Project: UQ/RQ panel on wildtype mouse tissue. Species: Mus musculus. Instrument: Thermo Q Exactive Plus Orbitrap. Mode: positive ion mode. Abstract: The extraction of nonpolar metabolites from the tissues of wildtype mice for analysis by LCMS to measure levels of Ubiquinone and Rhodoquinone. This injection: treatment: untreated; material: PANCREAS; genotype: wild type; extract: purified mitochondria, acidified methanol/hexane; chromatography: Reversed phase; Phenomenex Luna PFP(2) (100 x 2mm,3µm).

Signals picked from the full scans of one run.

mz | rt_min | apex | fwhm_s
832.989 | 9.73 | 3.6e4 | 1
975.419 | 9.73 | 3.5e4 | 1
911.970 | 9.73 | 3.4e4 | 2
952.981 | 9.73 | 3.3e4 | 2
923.949 | 9.73 | 3.2e4 | 1
958.954 | 9.73 | 3.2e4 | 2
984.428 | 9.73 | 3.0e4 | 2
973.939 | 9.73 | 2.7e4 | 1
635.643 | 9.73 | 2.4e4 | 1
788.058 | 9.73 | 2.3e4 | 2
866.993 | 9.74 | 8.1e4 | 2
861.489 | 9.74 | 7.5e4 | 1
874.729 | 9.74 | 7.3e4 | 8
873.497 | 9.74 | 7.2e4 | 3
851.491 | 9.74 | 7.2e4 | 3
915.434 | 9.74 | 6.9e4 | 2
911.526 | 9.74 | 6.8e4 | 1
962.548 | 9.74 | 6.8e4 | 2
881.003 | 9.74 | 6.4e4 | 2
827.030 | 9.74 | 6.1e4 | 3
846.997 | 9.74 | 5.8e4 | 4
806.436 | 9.74 | 5.8e4 | 4
845.996 | 9.74 | 5.4e4 | 1
939.431 | 9.74 | 5.4e4 | 1
832.602 | 9.74 | 4.9e4 | 1
993.393 | 9.74 | 4.9e4 | 2
949.943 | 9.74 | 4.8e4 | 1
995.398 | 9.74 | 4.3e4 | 1
944.956 | 9.74 | 4.2e4 | 2
840.021 | 9.74 | 4.2e4 | 2
965.558 | 9.74 | 4.1e4 | 2
838.992 | 9.74 | 4.0e4 | 2
927.968 | 9.74 | 4.0e4 | 1
943.947 | 9.74 | 3.8e4 | 2
904.984 | 9.74 | 3.5e4 | 1
924.953 | 9.74 | 3.2e4 | 1
957.952 | 9.74 | 3.1e4 | 1
796.053 | 9.74 | 2.6e4 | 1
916.434 | 9.74 | 8.4e4 | 1
828.031 | 9.74 | 8.2e4 | 2
